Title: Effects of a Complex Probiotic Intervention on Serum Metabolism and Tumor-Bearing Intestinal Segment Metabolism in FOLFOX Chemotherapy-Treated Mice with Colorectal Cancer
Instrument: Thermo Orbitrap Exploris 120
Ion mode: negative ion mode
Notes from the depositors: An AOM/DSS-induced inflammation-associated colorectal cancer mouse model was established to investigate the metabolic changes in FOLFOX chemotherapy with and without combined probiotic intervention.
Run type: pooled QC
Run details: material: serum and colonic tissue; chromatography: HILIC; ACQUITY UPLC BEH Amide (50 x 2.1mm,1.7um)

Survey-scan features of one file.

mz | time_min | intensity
666.057 | 0.20 | 3.1e7
117.020 | 0.20 | 1.5e7
98.949 | 0.20 | 7.8e6
489.276 | 0.20 | 6.6e6
431.735 | 0.20 | 2.9e6
355.823 | 0.20 | 2.0e6
201.022 | 0.22 | 1.5e8
188.985 | 0.22 | 1.2e8
349.001 | 0.22 | 3.1e7
293.178 | 0.22 | 2.5e7
493.334 | 0.22 | 1.9e7
335.058 | 0.22 | 8.8e6
204.980 | 0.22 | 5.9e6
245.011 | 0.22 | 3.2e6
337.204 | 0.22 | 2.4e6
465.303 | 0.23 | 9.1e8
172.991 | 0.23 | 5.9e8
187.006 | 0.23 | 4.2e8
321.042 | 0.23 | 1.6e8
265.147 | 0.23 | 6.9e7
333.006 | 0.23 | 3.8e7
479.318 | 0.23 | 3.5e7
203.001 | 0.23 | 2.3e7
477.302 | 0.23 | 2.0e7
463.287 | 0.23 | 8.4e6
363.016 | 0.23 | 7.8e6
259.082 | 0.23 | 6.1e6
337.037 | 0.23 | 5.6e6
245.048 | 0.23 | 4.7e6
309.173 | 0.23 | 4.6e6
505.333 | 0.23 | 4.6e6
107.049 | 0.23 | 4.2e6
353.032 | 0.23 | 4.2e6
353.214 | 0.23 | 2.5e6
311.167 | 0.24 | 2.0e8
325.183 | 0.24 | 1.7e8
339.198 | 0.24 | 1.1e8
297.152 | 0.24 | 6.0e7
481.297 | 0.24 | 4.0e6
509.328 | 0.24 | 2.4e6
212.001 | 0.25 | 2.3e9
446.992 | 0.25 | 1.5e7
79.957 | 0.25 | 1.1e7
188.001 | 0.25 | 1.1e7
462.966 | 0.25 | 9.2e6
126.904 | 0.25 | 7.1e6
132.045 | 0.25 | 5.3e6
79.955 | 0.25 | 4.7e6
470.068 | 0.25 | 4.0e6
80.965 | 0.25 | 2.7e6
301.038 | 0.25 | 1.9e6
223.027 | 0.26 | 6.0e8
239.059 | 0.26 | 5.1e8
165.040 | 0.26 | 3.4e8
313.077 | 0.26 | 3.3e8
297.046 | 0.26 | 1.2e8
224.026 | 0.26 | 7.6e7
240.058 | 0.26 | 6.9e7
91.022 | 0.26 | 6.2e7
225.024 | 0.26 | 5.2e7
241.055 | 0.26 | 5.0e7
166.040 | 0.26 | 3.3e7
373.044 | 0.26 | 2.8e7
112.985 | 0.26 | 2.6e7
299.025 | 0.26 | 2.6e7
298.045 | 0.26 | 2.5e7
820.183 | 0.26 | 1.7e7
299.042 | 0.26 | 1.6e7
425.162 | 0.26 | 1.6e7
894.201 | 0.26 | 1.5e7
371.064 | 0.26 | 1.5e7
149.009 | 0.26 | 1.5e7
746.165 | 0.26 | 1.3e7
602.444 | 0.26 | 1.3e7
574.449 | 0.26 | 1.3e7
447.062 | 0.26 | 1.3e7
217.017 | 0.26 | 1.3e7
672.146 | 0.26 | 1.0e7
315.057 | 0.26 | 7.8e6
616.459 | 0.26 | 7.8e6
431.031 | 0.26 | 7.1e6
225.061 | 0.26 | 6.7e6
375.023 | 0.26 | 6.4e6
357.012 | 0.26 | 6.0e6
300.025 | 0.26 | 5.1e6
505.049 | 0.26 | 4.5e6
571.109 | 0.26 | 4.2e6
303.051 | 0.26 | 4.1e6
598.128 | 0.26 | 3.9e6
498.099 | 0.26 | 3.9e6
267.053 | 0.26 | 3.7e6
1116.256 | 0.26 | 3.0e6
795.163 | 0.26 | 3.0e6
445.083 | 0.26 | 2.9e6
206.996 | 0.26 | 2.7e6
301.021 | 0.26 | 2.7e6
433.010 | 0.26 | 2.5e6
92.021 | 0.26 | 2.5e6
93.018 | 0.26 | 2.4e6
869.182 | 0.26 | 2.4e6
